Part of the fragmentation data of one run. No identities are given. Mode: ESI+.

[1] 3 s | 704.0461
	602.016  129
	622.027  51
	644.008  1000
	645.017  156
	646.013  51

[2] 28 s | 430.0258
	104.991  58
	116.990  74
	132.985  50
	152.063  23
	162.998  37
	196.034  1000
	197.015  22
	197.036  59
	210.050  140
	211.104  22
	221.001  336
	223.009  37
	228.005  40
	238.049  30
	315.039  55
	337.022  26
	372.065  586
	373.067  100
	374.070  22

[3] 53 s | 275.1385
	125.108  60
	126.091  663
	137.066  51
	142.017  94
	160.025  50
	176.023  47
	176.067  47
	178.042  99
	184.061  77
	186.044  62
	190.087  382
	190.161  51
	193.102  88
	199.090  72
	200.062  63
	204.057  82
	205.062  70
	209.059  274
	210.065  112
	214.036  51
	220.084  55
	227.069  331
	229.071  66
	231.066  74
	245.080  1000
	246.080  209
	247.076  48
	263.091  59

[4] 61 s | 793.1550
	137.096  62
	154.122  271
	155.127  21
	172.133  1000
	173.138  110

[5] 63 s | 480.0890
	159.026  26
	193.098  26
	217.024  1000
	218.028  132
	219.021  58
	245.093  23
	270.065  20
	304.053  181
	305.060  35

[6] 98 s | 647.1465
	152.030  39
	204.006  38
	206.024  130
	247.052  54
	248.033  45
	277.084  55
	293.053  58
	335.065  1000
	336.068  133
	337.063  52
	474.158  36

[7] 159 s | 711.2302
	106.065  1000
	160.034  120
	175.069  151
	227.050  148
	248.142  679
	251.052  218
	260.068  427
	276.132  500
	277.027  131
	283.077  164
	302.084  134
	305.097  125
	313.084  194
	322.125  256
	331.095  122
	344.094  222
	356.092  225
	357.090  119
	374.102  285
	392.108  166
	435.136  141
	461.103  243
	477.140  190
	503.126  145
	507.154  141
	551.144  186
	619.227  118
	622.031  153

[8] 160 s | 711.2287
	100.077  116
	106.064  1000
	143.081  136
	175.073  195
	227.045  265
	237.070  108
	241.061  165
	248.139  711
	249.144  126
	260.070  320
	267.076  142
	269.056  179
	276.136  310
	277.135  114
	283.075  173
	299.068  266
	313.079  210
	322.123  244
	344.089  141
	356.089  186
	374.094  171
	435.133  246
	436.141  113
	461.112  233
	464.198  154
	477.143  184
	507.157  135
	508.155  113

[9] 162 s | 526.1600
	106.065  1000
	128.052  223
	134.059  149
	147.092  282
	151.085  161
	160.041  380
	173.070  168
	174.058  989
	175.063  112
	175.086  507
	189.069  378
	191.085  274
	192.062  122
	201.066  249
	209.091  92
	218.092  113
	220.109  160
	259.071  257
	261.106  190
	262.090  162
	264.096  225
	279.114  321
	307.111  821
	308.117  128
	324.137  871
	325.140  174
	333.088  316
	350.115  170

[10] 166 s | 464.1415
	107.060  22
	110.071  468
	122.071  182
	123.079  1000
	124.086  898
	125.091  50
	137.082  121
	139.099  28
	144.049  41
	155.067  22
	184.042  48
	199.074  107
	200.083  22
	204.111  70
	221.138  272
	222.148  37
	223.102  59
	249.133  149
	251.094  35
	253.111  417
	254.117  109
	255.114  23
	264.105  25
	265.110  33
	281.106  176
	282.109  39
	305.104  153
	464.141  173

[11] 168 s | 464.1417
	97.990  26
	110.072  236
	111.071  26
	122.069  94
	123.079  365
	124.085  380
	125.086  34
	127.089  33
	137.083  42
	144.045  32
	153.067  29
	181.064  137
	199.075  1000
	200.081  173
	204.109  36
	221.139  84
	222.140  32
	223.100  31
	234.084  28
	249.131  25
	253.110  119
	254.113  70
	268.052  28
	281.105  71
	282.090  27
	282.112  27
	305.111  32
	464.137  71

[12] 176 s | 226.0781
	83.028  89
	97.007  45
	98.012  64
	109.045  1000
	110.048  58
	115.035  84
	116.037  50
	119.027  105
	127.036  187
	129.052  84
	139.033  651
	147.038  196
	157.045  128
	163.027  76
	189.040  137

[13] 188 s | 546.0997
	93.063  29
	105.033  28
	121.051  107
	124.039  60
	138.054  251
	139.063  210
	154.055  40
	156.059  31
	164.067  30
	170.993  44
	185.052  83
	185.979  43
	186.022  1000
	187.025  76
	188.025  50
	195.072  35
	251.058  48
	347.079  34
	370.074  48
	372.044  35
	382.178  36

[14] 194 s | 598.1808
	106.065  1000
	129.066  441
	130.046  79
	160.040  220
	173.069  90
	178.085  235
	189.067  83
	200.044  133
	201.064  321
	204.074  73
	206.080  261
	213.064  165
	219.083  96
	223.105  87
	233.088  86
	241.055  94
	247.073  76
	249.091  108
	259.070  281
	260.086  97
	278.113  146
	287.089  96
	306.109  89
	333.089  344
	334.095  93
	365.111  111
	376.099  72
	382.138  111

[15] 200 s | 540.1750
	106.064  1000
	107.067  95
	132.045  89
	160.043  484
	173.070  270
	178.085  384
	200.037  226
	201.065  522
	206.080  334
	213.066  199
	217.063  137
	218.027  72
	220.108  132
	223.107  233
	232.064  113
	233.092  127
	241.061  126
	247.073  100
	249.090  168
	259.071  559
	260.073  92
	264.098  314
	285.123  82
	287.084  131
	333.089  900
	334.092  184
	365.117  113
	382.144  97

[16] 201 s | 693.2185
	132.046  71
	139.085  34
	143.080  80
	175.072  215
	183.073  88
	195.057  39
	197.091  35
	205.041  76
	209.092  47
	227.049  363
	228.051  62
	233.039  37
	241.064  74
	274.118  47
	277.025  82
	299.072  79
	348.100  79
	443.108  40
	461.112  564
	462.115  142
	463.114  50
	503.122  213
	504.125  61
	533.133  192
	534.131  42
	551.144  1000
	552.147  220
	553.147  69

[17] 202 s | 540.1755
	106.065  1000
	107.068  73
	132.044  85
	146.060  92
	160.042  431
	173.071  260
	178.086  384
	200.037  243
	201.065  487
	206.081  244
	213.065  209
	217.065  93
	218.028  72
	220.107  93
	223.107  207
	232.063  112
	233.092  133
	241.061  137
	247.075  79
	249.090  176
	259.071  531
	260.074  75
	264.097  294
	287.084  113
	333.090  842
	334.092  156
	365.116  99
	382.142  98

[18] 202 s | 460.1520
	113.025  62
	127.035  145
	141.017  125
	142.023  20
	164.041  25
	167.066  274
	168.068  23
	179.066  44
	197.073  71
	224.059  30
	236.097  412
	237.098  46
	248.098  56
	266.111  102
	267.115  26
	284.121  1000
	285.122  152
	286.131  23
	460.149  21

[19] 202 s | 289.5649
	97.991  122
	106.063  219
	113.004  86
	114.037  1000
	115.017  123
	116.033  95
	118.066  89
	125.001  112
	134.011  151
	143.010  106
	155.012  81
	160.041  673
	161.025  301
	163.038  138
	173.063  116
	178.001  160
	179.033  264
	180.032  112
	188.035  90
	189.021  142
	196.034  88
	215.079  160
	216.064  79
	226.038  179
	247.037  133
	265.048  345
	279.064  81
	283.063  120

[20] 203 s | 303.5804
	106.065  439
	114.036  1000
	115.089  103
	130.062  90
	153.034  94
	160.042  962
	161.008  96
	162.042  135
	171.045  190
	173.063  100
	178.002  139
	180.032  104
	180.053  109
	188.072  160
	189.053  524
	191.068  129
	198.043  100
	199.038  146
	207.063  702
	208.069  98
	217.050  419
	226.038  128
	229.029  112
	237.057  116
	247.039  121
	265.052  199
	266.051  111
	283.053  95

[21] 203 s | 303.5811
	106.065  326
	114.037  1000
	115.085  152
	118.062  90
	134.061  75
	142.032  83
	153.031  107
	160.042  676
	161.049  141
	162.043  88
	171.040  177
	173.069  85
	180.049  78
	188.068  103
	189.052  446
	192.054  73
	201.055  94
	205.015  76
	206.081  79
	207.066  481
	217.050  288
	226.038  157
	230.015  81
	235.059  77
	237.057  77
	265.048  153
	266.035  81
	283.061  94

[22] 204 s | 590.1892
	106.066  165
	160.044  95
	165.062  72
	199.048  75
	210.054  99
	216.066  73
	223.107  84
	270.120  170
	271.070  170
	277.094  95
	279.063  87
	298.081  96
	315.144  192
	326.147  88
	333.090  122
	349.119  109
	352.126  1000
	353.129  182
	387.161  214
	389.111  77
	403.129  100
	430.103  924
	431.109  156
	432.111  79
	436.195  105
	468.221  612
	469.225  174
	518.205  128

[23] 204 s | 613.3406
	86.097  22
	120.075  26
	167.061  19
	189.054  41
	201.064  19
	204.006  31
	204.083  24
	205.009  18
	205.060  27
	221.009  19
	223.084  21
	245.084  25
	249.126  21
	269.076  18
	274.111  21
	274.142  137
	275.143  34
	310.117  24
	344.084  18
	354.102  27
	381.164  22
	409.152  20
	439.181  29
	452.082  18
	613.344  1000

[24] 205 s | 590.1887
	106.065  143
	160.043  105
	165.062  75
	199.047  64
	201.064  57
	210.054  79
	245.089  59
	270.120  155
	271.069  198
	277.094  63
	279.063  57
	298.078  56
	315.142  215
	326.146  65
	332.095  62
	333.088  84
	352.125  1000
	353.129  190
	387.164  233
	389.112  75
	403.125  110
	430.104  863
	431.104  176
	432.105  57
	436.193  126
	468.218  456
	469.224  136
	518.201  89

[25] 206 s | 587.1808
	106.065  304
	160.040  97
	178.087  97
	199.046  104
	201.065  153
	210.056  111
	216.063  107
	217.061  96
	223.108  88
	234.076  122
	270.119  156
	271.066  152
	279.065  110
	284.056  92
	298.083  97
	315.140  183
	326.151  86
	332.092  89
	333.092  155
	349.115  211
	352.126  841
	353.129  104
	387.164  191
	389.110  140
	403.128  130
	430.104  1000
	468.220  618
	558.017  126

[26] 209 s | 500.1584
	100.079  37
	114.036  82
	160.040  161
	200.075  59
	223.109  41
	230.124  44
	237.084  40
	241.102  86
	242.128  365
	243.111  404
	244.113  42
	254.115  51
	254.131  71
	256.106  516
	257.111  375
	258.117  72
	270.120  106
	285.132  42
	298.116  593
	299.122  82
	301.122  35
	313.129  329
	314.128  103
	322.191  37
	325.099  43
	341.124  1000
	342.129  195
	343.123  63

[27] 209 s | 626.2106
	99.092  37
	106.064  177
	115.088  70
	143.081  39
	160.040  66
	173.072  69
	185.055  44
	201.067  50
	236.092  39
	248.136  79
	259.070  65
	264.088  67
	274.146  49
	281.114  61
	305.096  33
	333.089  119
	334.094  60
	413.980  35
	416.978  44
	456.989  40
	476.994  43
	478.990  61
	541.010  141
	542.010  53
	559.022  67
	622.024  99
	623.030  1000
	624.033  368

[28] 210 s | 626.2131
	99.092  39
	106.064  202
	115.084  29
	143.080  32
	160.042  81
	173.071  28
	201.067  41
	217.065  44
	236.089  54
	248.135  37
	259.073  60
	264.086  60
	281.116  65
	289.945  38
	333.089  81
	334.093  38
	394.972  28
	456.988  29
	475.999  33
	476.992  31
	477.997  44
	478.993  67
	540.000  37
	541.010  102
	542.013  50
	622.028  59
	623.031  1000
	624.037  339

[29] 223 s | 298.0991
	127.035  1000
	128.037  75
	141.011  32
	154.049  28
	155.028  34
	165.052  31
	169.060  23
	197.053  25
	207.060  20
	217.049  33
	224.061  563
	225.065  105

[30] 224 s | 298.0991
	127.035  1000
	128.038  84
	141.014  83
	149.024  79
	165.049  66
	171.010  57
	208.025  59
	209.096  61
	213.089  57
	217.051  76
	224.031  91
	224.065  359
	225.068  125
	235.063  69

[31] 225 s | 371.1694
	107.050  136
	114.040  72
	121.023  33
	121.062  35
	133.066  35
	135.080  95
	141.014  37
	144.086  44
	145.066  36
	145.101  39
	147.078  40
	149.096  1000
	150.097  92
	159.079  61
	160.049  68
	177.101  55
	177.127  475
	178.131  55
	183.080  44
	189.122  53
	201.087  66
	205.116  41
	217.044  87
	218.043  40
	229.085  58
	243.134  45
	247.934  37
	333.960  34

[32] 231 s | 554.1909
	106.064  1000
	114.041  104
	147.054  126
	160.044  378
	173.068  241
	174.059  117
	175.084  140
	181.059  143
	182.069  103
	192.103  235
	200.036  153
	201.065  430
	213.066  153
	217.061  119
	220.100  261
	221.099  102
	237.124  125
	241.063  107
	246.081  136
	259.072  372
	264.095  144
	307.109  101
	325.126  109
	333.089  726
	334.098  190
	335.117  183
	369.122  273
	397.116  508

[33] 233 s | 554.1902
	106.064  811
	129.101  121
	132.042  94
	160.043  557
	173.067  154
	174.054  212
	181.065  125
	192.102  426
	200.038  277
	201.066  461
	202.017  106
	213.063  230
	220.097  280
	237.122  236
	241.061  161
	246.080  103
	247.113  104
	259.071  569
	260.067  117
	263.107  321
	264.099  332
	265.101  119
	287.080  208
	307.096  100
	324.132  99
	333.091  1000
	334.095  219
	397.114  120

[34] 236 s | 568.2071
	100.074  97
	106.064  300
	115.085  122
	141.013  77
	143.083  73
	160.036  86
	173.068  64
	178.087  137
	184.077  76
	192.104  92
	196.074  75
	201.066  133
	206.081  79
	210.112  228
	213.067  59
	222.091  390
	223.095  103
	232.062  67
	248.140  89
	249.090  74
	283.138  74
	285.116  53
	308.110  51
	333.092  224
	393.116  63
	393.179  1000
	394.186  303
	395.181  59

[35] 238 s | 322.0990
	163.111  30
	189.056  38
	190.162  34
	198.058  32
	212.006  36
	224.077  35
	228.079  60
	240.072  55
	241.080  69
	250.079  198
	251.090  31
	256.074  300
	257.075  42
	259.123  33
	278.041  37
	278.074  63
	279.082  53
	287.089  116
	290.074  536
	291.075  129
	307.076  1000
	308.077  226
	322.098  668

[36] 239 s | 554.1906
	106.064  484
	107.070  85
	119.010  79
	132.044  68
	160.042  245
	173.072  223
	175.088  101
	181.007  138
	192.104  284
	199.021  1000
	200.028  101
	201.064  394
	213.065  88
	219.075  83
	220.096  156
	237.119  123
	247.109  98
	259.068  285
	260.072  84
	263.104  143
	264.097  147
	324.142  70
	333.088  448
	357.043  98
	375.050  206
	376.063  76
	377.153  123
	396.158  78

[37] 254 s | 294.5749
	114.040  114
	115.031  68
	115.049  115
	118.065  100
	130.063  61
	137.107  45
	143.082  524
	157.077  69
	160.042  52
	162.040  50
	167.021  50
	172.009  104
	173.071  92
	181.029  95
	189.016  84
	189.053  95
	199.036  448
	200.044  103
	201.070  50
	206.032  52
	207.061  47
	217.019  136
	217.048  1000
	218.046  102
	219.054  55
	226.037  86
	235.060  109
	242.041  53

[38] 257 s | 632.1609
	113.020  78
	127.034  201
	141.016  86
	155.030  77
	167.065  36
	175.035  89
	177.047  105
	193.043  80
	203.027  55
	213.049  151
	214.056  135
	215.061  250
	216.073  40
	224.063  948
	225.066  114
	234.081  184
	236.099  57
	259.079  36
	262.078  1000
	263.081  157
	280.090  291
	281.096  50
	369.085  248
	370.093  63
	387.096  748
	388.102  222
	456.128  220
	563.129  63

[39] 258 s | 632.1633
	127.037  125
	141.020  78
	143.079  184
	177.046  84
	193.047  87
	207.066  138
	211.053  93
	213.046  244
	215.064  101
	224.065  672
	225.069  224
	227.122  102
	234.086  130
	255.112  125
	262.079  1000
	280.087  344
	281.092  82
	299.143  83
	337.112  91
	353.079  86
	369.088  152
	370.093  77
	387.101  686
	388.099  92
	429.106  178
	456.125  218
	457.126  114
	563.124  121

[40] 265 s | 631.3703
	143.085  38
	145.083  54
	145.098  40
	159.117  53
	173.131  46
	199.148  48
	201.163  47
	211.141  45
	213.166  79
	227.181  49
	238.057  39
	239.176  47
	241.193  67
	253.194  217
	254.197  42
	255.122  41
	255.213  71
	269.117  39
	270.110  39
	271.113  58
	281.227  59
	345.141  333
	365.285  135
	383.294  129
	401.304  1000
	402.309  258
	419.316  129
	420.308  40

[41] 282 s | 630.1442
	106.063  22
	143.034  27
	143.065  22
	181.119  27
	213.049  32
	214.055  24
	215.062  240
	216.062  39
	224.064  191
	231.051  51
	240.058  1000
	241.059  116
	299.072  22
	299.142  73
	307.101  23
	341.102  26
	355.068  26
	367.071  64
	385.082  332
	386.086  39
	401.322  28
	416.087  122
	435.164  26
	436.109  26
	438.083  25
	454.120  46
	455.133  37
	561.102  25

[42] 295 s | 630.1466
	141.014  66
	145.102  68
	187.146  82
	199.145  60
	201.167  77
	213.166  85
	215.062  117
	227.179  100
	240.059  394
	253.195  65
	255.208  81
	281.226  94
	282.227  62
	299.135  97
	313.156  61
	343.267  57
	363.301  117
	381.312  1000
	382.322  248
	383.284  63
	383.320  69
	385.060  66
	399.326  686
	400.329  225
	417.335  314
	418.334  60
	557.350  124
	558.348  73

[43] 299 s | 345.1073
	147.070  30
	159.122  37
	181.076  31
	182.079  53
	194.077  31
	195.086  36
	196.076  40
	208.078  44
	209.058  34
	211.083  41
	224.070  42
	225.080  45
	226.105  30
	235.068  53
	236.071  136
	237.067  64
	252.064  149
	255.084  28
	256.097  142
	257.098  36
	267.093  77
	268.097  469
	269.096  128
	284.055  71
	284.091  1000
	285.092  163
	286.094  64
	345.105  328

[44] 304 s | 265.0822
	152.061  264
	165.070  289
	166.075  119
	167.085  1000
	168.088  117

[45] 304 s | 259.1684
	106.071  38
	131.002  44
	152.004  41
	152.062  360
	153.063  53
	162.111  87
	165.070  351
	166.075  193
	167.087  1000
	168.089  228

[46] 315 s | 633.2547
	146.062  39
	188.092  52
	190.088  48
	205.098  139
	227.118  44
	241.094  40
	255.113  120
	271.110  44
	271.141  65
	273.124  40
	285.122  86
	286.129  129
	287.104  40
	299.075  47
	299.138  1000
	300.139  206
	301.119  130
	315.131  42
	317.106  49
	326.122  64
	327.085  42
	327.135  85
	328.135  54
	369.144  63
	427.153  147
	429.164  85
	457.332  50
	633.253  258

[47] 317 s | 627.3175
	189.158  67
	225.100  116
	241.135  124
	264.105  99
	267.114  205
	281.128  102
	296.128  88
	299.136  316
	300.140  152
	301.152  142
	311.146  86
	313.154  1000
	314.159  137
	315.168  194
	327.168  355
	328.175  151
	329.179  110
	383.328  78
	415.318  77
	490.216  120
	508.249  68
	522.245  66
	610.289  395
	611.283  158
	612.309  80
	624.035  624
	625.036  113
	627.311  227

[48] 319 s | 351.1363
	206.064  38
	217.051  36
	218.065  97
	232.077  109
	233.090  136
	248.109  1000
	249.075  30
	249.114  142
	250.109  50

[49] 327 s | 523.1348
	173.016  91
	184.076  42
	197.059  23
	199.032  53
	224.062  586
	225.072  41
	226.048  33
	227.050  166
	228.057  41
	245.041  34
	246.040  26
	256.094  38
	298.068  71
	299.073  220
	300.080  1000
	301.083  172
	302.074  33
	424.090  26
	436.095  51
	440.091  42
	441.095  22
	454.104  575
	455.102  118
	456.106  28
	505.125  44
	523.136  123

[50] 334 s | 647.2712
	115.038  53
	190.086  78
	205.097  75
	207.111  25
	255.112  122
	256.115  25
	271.109  31
	271.143  51
	281.125  27
	283.108  34
	284.112  25
	285.125  58
	286.129  47
	287.135  27
	299.138  1000
	300.140  240
	301.119  109
	317.112  25
	326.125  38
	327.132  92
	329.149  61
	331.128  42
	383.160  35
	413.167  43
	441.166  138
	442.171  33
	443.183  104
	647.268  253

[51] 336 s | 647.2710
	115.037  43
	148.073  22
	190.087  52
	205.095  76
	229.097  27
	255.113  94
	271.106  44
	273.121  30
	283.107  34
	285.123  45
	286.130  49
	287.136  32
	299.138  1000
	300.142  219
	301.117  122
	313.152  37
	317.115  25
	327.134  95
	328.137  28
	329.147  50
	331.126  27
	383.160  33
	411.151  30
	413.171  43
	441.167  106
	443.180  106
	444.186  26
	647.272  215

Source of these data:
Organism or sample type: Homo sapiens
MS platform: maXis
Study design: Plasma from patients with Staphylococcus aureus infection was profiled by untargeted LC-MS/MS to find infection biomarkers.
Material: plasma
Data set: S aureus infection biomarkers
Accession: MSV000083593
